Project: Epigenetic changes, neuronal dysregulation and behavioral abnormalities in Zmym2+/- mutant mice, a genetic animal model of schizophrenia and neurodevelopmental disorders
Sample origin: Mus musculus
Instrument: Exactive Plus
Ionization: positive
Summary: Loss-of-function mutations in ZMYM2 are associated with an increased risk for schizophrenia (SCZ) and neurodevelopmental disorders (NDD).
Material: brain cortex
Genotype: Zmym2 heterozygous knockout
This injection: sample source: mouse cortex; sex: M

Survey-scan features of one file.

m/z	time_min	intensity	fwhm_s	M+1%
234.950	13.53	3.6e5	97	-
220.934	13.53	1.3e5	107	-
343.212	13.53	1.1e5	262	-
400.936	13.53	8.8e4	72	-
414.951	13.53	8.7e4	80	-
315.004	13.54	2.9e5	166	-
385.235	13.54	2.1e5	242	-
262.982	13.54	9.9e4	80	-
239.149	13.54	8.0e4	277	-
376.974	13.54	7.5e4	88	-
304.285	13.55	2.3e5	273	-
240.967	13.55	2.1e5	105	-
310.238	13.55	1.9e5	268	-
312.058	13.56	1.6e5	95	-
324.252	13.56	9.2e4	176	-
380.045	13.56	7.3e4	72	-
424.897	13.57	7.8e4	71	-
363.253	13.58	7.6e5	305	-
298.042	13.58	1.0e5	85	-
236.059	13.58	9.0e4	216	-
287.081	13.58	7.4e4	224	-
356.910	13.59	9.1e4	77	-
384.941	13.59	7.8e4	48	-
238.067	13.59	5.2e5	246	-
302.938	13.59	4.0e5	89	-
360.324	13.59	2.1e5	245	-
264.961	13.59	1.5e5	108	-
365.277	13.59	9.7e4	111	-
248.966	13.60	3.3e5	89	-
330.969	13.60	7.7e4	59	-
288.922	13.60	2.7e5	94	-
284.993	13.61	1.6e5	101	-
346.964	13.62	1.9e5	92	-
378.924	13.62	9.9e4	62	-
236.084	13.63	9.1e4	131	-
941.851	13.63	8.3e4	9	60
278.976	13.63	1.6e5	88	-
236.082	13.64	7.7e4	110	-
936.896	13.64	1.1e5	9	75
245.051	13.64	8.3e4	172	-
308.987	13.64	7.6e4	68	-
228.933	13.71	1.1e5	83	-
364.908	13.75	9.6e4	66	-
760.585	13.77	7.6e4	7	-
331.994	14.00	9.1e4	24	-
430.889	14.17	8.4e4	262	-
393.299	14.17	7.6e4	18	-
277.922	14.18	9.2e4	12	-
407.313	14.20	7.2e4	18	-
362.899	14.22	1.1e5	11	-
335.165	14.23	1.0e5	14	-
357.147	14.23	8.0e4	15	-
311.126	14.25	1.1e5	14	-
349.181	14.25	9.0e4	14	-
444.405	14.25	7.2e4	271	-
285.058	14.26	8.6e4	9	-
356.883	14.29	1.1e5	10	-
460.294	14.29	7.7e4	14	-
280.103	14.30	1.7e5	11	-
344.226	14.30	1.4e5	18	25
358.241	14.30	7.8e4	16	-
330.210	14.31	1.2e5	14	-
424.363	14.33	1.0e5	18	-
468.390	14.33	8.2e4	18	-
380.337	14.33	8.2e4	16	-
245.924	14.35	1.1e5	6	-
231.907	14.36	1.6e5	6	-
643.527	14.36	1.0e5	4	-
313.911	14.37	9.2e4	6	-
263.934	14.37	8.6e4	6	-
665.512	14.37	7.8e4	5	37
275.935	14.37	7.4e4	9	-
298.042	14.39	2.1e5	10	-
310.936	14.39	2.0e5	7	10
375.881	14.39	8.4e4	6	-
402.918	14.39	8.0e4	5	-
260.959	14.39	2.7e5	6	-
258.944	14.39	1.4e5	6	-
272.959	14.39	1.1e5	7	-
242.949	14.40	6.6e5	6	7
296.921	14.40	3.0e5	7	8
312.058	14.40	2.5e5	9	-
282.905	14.40	1.6e5	7	-
256.965	14.40	1.3e5	6	-
229.893	14.40	1.0e5	7	-
372.907	14.40	2.5e5	6	9
344.876	14.40	2.0e5	5	-
274.975	14.40	1.4e5	6	-
386.922	14.40	1.2e5	5	-
440.894	14.40	1.0e5	6	-
232.927	14.40	7.2e4	5	-
358.891	14.41	3.4e5	6	9
246.944	14.41	2.3e5	5	-
426.879	14.41	1.4e5	6	-
246.206	14.41	8.5e4	34	-
474.834	14.41	7.7e4	5	-
488.849	14.41	1.3e5	5	11
502.865	14.41	1.1e5	5	14
243.909	14.41	9.2e4	8	-
412.863	14.41	7.9e4	6	-
252.045	14.42	2.6e5	18	12
246.906	14.44	7.8e4	7	-
837.547	14.47	9.0e4	10	-
836.544	14.49	1.7e5	10	-
278.233	14.62	1.3e5	36	-
